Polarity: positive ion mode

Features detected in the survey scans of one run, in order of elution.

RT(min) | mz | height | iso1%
12.97 | 138.985 | 1.0e1 | -
12.98 | 156.990 | 1.5e1 | -
12.98 | 117.972 | 6.8e0 | -
12.98 | 540.585 | 6.1e0 | -
12.98 | 102.084 | 3.6e0 | -
12.99 | 166.991 | 1.8e1 | -
13.00 | 112.518 | 4.7e1 | -
13.00 | 193.008 | 9.1e0 | -
13.01 | 165.986 | 4.2e1 | -
13.01 | 101.005 | 1.1e1 | -
13.01 | 111.523 | 7.5e1 | -
13.05 | 137.967 | 2.0e1 | -
13.05 | 163.990 | 8.1e0 | -
13.06 | 102.022 | 1.2e1 | -
13.06 | 200.993 | 1.1e1 | -
13.06 | 291.886 | 9.5e0 | -
13.07 | 119.010 | 1.2e1 | -
13.07 | 101.010 | 9.1e0 | -
13.07 | 113.512 | 5.1e0 | -
13.08 | 111.519 | 7.2e1 | -
13.08 | 112.516 | 3.6e1 | -
13.08 | 140.948 | 2.7e1 | -
13.08 | 144.988 | 1.9e1 | -
13.08 | 130.966 | 1.2e1 | -
13.09 | 113.018 | 4.7e1 | -
13.09 | 126.989 | 6.1e0 | -
13.10 | 100.015 | 1.7e1 | -
13.11 | 143.964 | 7.3e1 | -
13.11 | 151.977 | 1.8e1 | -
13.11 | 100.008 | 1.7e1 | -
13.11 | 101.069 | 3.0e1 | -
13.13 | 110.523 | 1.3e1 | -
13.13 | 115.963 | 1.0e1 | -
13.15 | 195.996 | 4.1e1 | -
13.16 | 108.959 | 7.1e0 | -
13.17 | 142.987 | 2.9e1 | -
13.17 | 119.016 | 1.0e1 | -
13.18 | 100.014 | 2.4e1 | -
13.18 | 387.824 | 4.1e0 | -
13.19 | 109.022 | 8.1e0 | -
13.20 | 140.950 | 2.7e1 | -
13.21 | 144.970 | 1.4e1 | -
13.21 | 159.967 | 1.2e1 | -
13.22 | 113.015 | 4.3e1 | -
13.22 | 154.976 | 7.7e1 | -
13.22 | 110.522 | 1.0e1 | -
13.22 | 109.022 | 8.1e0 | -
13.25 | 100.510 | 6.3e1 | -
13.25 | 252.461 | 6.1e0 | -
13.26 | 172.992 | 1.0e1 | -
13.27 | 578.561 | 1.0e1 | -
13.27 | 196.988 | 8.1e0 | -
13.28 | 143.963 | 7.1e1 | -
13.28 | 139.990 | 6.7e1 | -
13.28 | 159.958 | 1.1e1 | -
13.29 | 241.879 | 4.3e1 | -
13.29 | 245.904 | 1.3e1 | -
13.30 | 110.020 | 8.3e1 | -
13.30 | 130.971 | 1.4e1 | -
13.30 | 137.974 | 1.4e1 | -
13.33 | 128.956 | 1.9e1 | -
13.33 | 155.988 | 1.2e1 | -
13.34 | 224.983 | 2.1e1 | -
13.34 | 101.008 | 1.3e1 | -
13.35 | 101.505 | 1.0e1 | -
13.35 | 200.990 | 1.0e1 | -
13.35 | 192.999 | 7.5e0 | -
13.36 | 145.957 | 3.0e1 | -
13.36 | 158.004 | 9.1e0 | -
13.36 | 608.688 | 4.1e0 | -
13.37 | 140.952 | 2.9e1 | -
13.37 | 113.511 | 6.1e0 | -
13.38 | 154.973 | 7.2e1 | -
13.39 | 140.997 | 5.4e1 | -
13.39 | 112.516 | 4.1e1 | -
13.39 | 110.522 | 1.2e1 | -
13.39 | 113.013 | 3.5e1 | -
13.40 | 113.968 | 2.7e1 | -
13.41 | 140.992 | 3.5e1 | -
13.41 | 140.958 | 2.8e1 | -
13.41 | 158.006 | 1.2e1 | -
13.42 | 115.978 | 1.3e1 | -
13.43 | 125.961 | 1.4e1 | -
13.43 | 576.579 | 9.1e0 | -
13.44 | 149.950 | 1.0e1 | -
13.45 | 101.499 | 7.5e0 | -
13.45 | 112.939 | 4.1e0 | -
13.46 | 158.964 | 6.8e1 | -
13.46 | 144.979 | 1.7e1 | -
13.47 | 115.959 | 9.6e0 | -
13.47 | 639.144 | 6.1e0 | -
13.47 | 504.500 | 4.1e0 | -
13.50 | 145.956 | 3.3e1 | -
13.50 | 108.023 | 1.7e1 | -
13.52 | 113.016 | 4.8e1 | -
13.53 | 143.004 | 2.0e1 | -
13.55 | 100.509 | 6.7e1 | -
13.55 | 100.011 | 1.9e1 | -
13.55 | 139.017 | 1.5e1 | -
13.55 | 110.522 | 6.1e0 | -
13.56 | 139.992 | 6.3e1 | -
13.57 | 112.517 | 4.8e1 | -
13.57 | 245.884 | 1.5e1 | -
13.57 | 109.025 | 9.8e0 | -
13.57 | 590.570 | 8.0e0 | -
13.58 | 101.070 | 3.6e1 | -
13.58 | 183.957 | 1.5e1 | -
13.58 | 111.824 | 7.1e0 | -
13.59 | 570.489 | 7.1e0 | -
13.60 | 155.966 | 1.2e1 | -
13.61 | 195.999 | 4.3e1 | -
13.61 | 154.970 | 6.2e1 | -
13.61 | 224.987 | 2.7e1 | -
13.61 | 100.006 | 1.2e1 | -
13.62 | 113.015 | 4.3e1 | -
13.64 | 143.965 | 7.2e1 | -
13.65 | 114.015 | 1.3e1 | -
13.65 | 464.729 | 6.2e0 | -
13.66 | 620.673 | 8.1e0 | -
13.66 | 172.985 | 1.0e1 | -
13.66 | 139.033 | 7.3e0 | -
13.68 | 100.012 | 2.3e1 | -
13.68 | 144.984 | 2.3e1 | -
13.69 | 141.966 | 8.3e1 | -
13.69 | 578.539 | 1.2e1 | -
13.70 | 139.990 | 6.3e1 | -
13.70 | 224.978 | 2.1e1 | -
13.70 | 140.950 | 1.3e1 | -
13.71 | 137.970 | 1.7e1 | -
13.71 | 146.992 | 1.5e1 | -
13.71 | 114.019 | 1.1e1 | -
13.72 | 110.019 | 8.0e1 | -
13.73 | 139.024 | 1.3e1 | -
13.74 | 239.876 | 7.1e0 | -
13.77 | 140.954 | 2.2e1 | -
13.77 | 575.432 | 1.4e1 | -
13.78 | 154.965 | 5.6e1 | -
13.78 | 243.885 | 3.5e1 | -
13.78 | 100.010 | 1.6e1 | -
13.80 | 144.976 | 2.2e1 | -
13.80 | 151.995 | 8.9e0 | -
13.80 | 272.912 | 8.1e0 | -
13.83 | 111.969 | 8.6e0 | -
13.84 | 124.959 | 9.2e0 | -
13.85 | 112.518 | 4.5e1 | -
13.85 | 158.961 | 4.2e1 | -
13.87 | 291.877 | 1.0e1 | -
13.88 | 492.438 | 1.3e1 | -
13.88 | 102.026 | 9.7e0 | -
13.88 | 145.959 | 3.3e1 | -
13.88 | 302.903 | 9.1e0 | -
13.89 | 165.990 | 2.6e1 | -
13.89 | 179.001 | 1.0e1 | -
13.90 | 532.529 | 6.6e0 | -
13.92 | 142.989 | 3.1e1 | -
13.92 | 454.444 | 1.5e1 | -
13.93 | 140.997 | 6.8e1 | -
13.93 | 581.606 | 1.0e1 | -
13.94 | 146.976 | 1.2e1 | -
13.94 | 139.991 | 7.2e1 | -
13.94 | 158.964 | 3.8e1 | -
13.94 | 113.968 | 2.3e1 | -
13.94 | 474.395 | 8.1e0 | -
13.95 | 101.070 | 3.2e1 | -
13.95 | 258.891 | 1.1e1 | -
13.96 | 128.961 | 5.8e0 | -
13.97 | 540.536 | 1.4e1 | -
13.97 | 533.481 | 7.1e0 | -
13.98 | 510.548 | 1.4e1 | -
13.99 | 139.986 | 6.8e1 | -
13.99 | 484.477 | 1.1e1 | -
13.99 | 145.957 | 3.3e1 | -
13.99 | 464.398 | 1.4e1 | -
13.99 | 409.275 | 7.2e0 | -
14.01 | 154.975 | 4.7e1 | -
14.01 | 761.622 | 5.1e0 | -
14.02 | 100.011 | 2.1e1 | -
14.02 | 575.357 | 1.1e1 | -
14.03 | 144.983 | 2.8e1 | -
14.04 | 145.971 | 2.3e1 | -
14.04 | 572.534 | 1.3e1 | -
14.04 | 795.506 | 1.1e1 | -
14.05 | 110.019 | 6.9e1 | -
14.05 | 113.964 | 2.2e1 | -
14.05 | 502.418 | 8.1e0 | -
14.06 | 139.990 | 6.7e1 | -
14.06 | 142.993 | 2.7e1 | -
14.07 | 113.017 | 5.1e1 | -
14.08 | 165.986 | 2.7e1 | -
14.09 | 496.455 | 1.7e1 | -
14.09 | 440.437 | 1.3e1 | -
14.10 | 144.992 | 2.8e1 | -
14.10 | 100.017 | 1.5e1 | -
14.12 | 113.014 | 4.7e1 | -
14.13 | 101.009 | 7.9e0 | -
14.14 | 156.993 | 1.5e1 | -
14.15 | 592.545 | 1.5e1 | -
14.15 | 153.955 | 1.3e1 | -
14.15 | 119.005 | 4.9e0 | -
14.16 | 313.912 | 2.5e1 | -
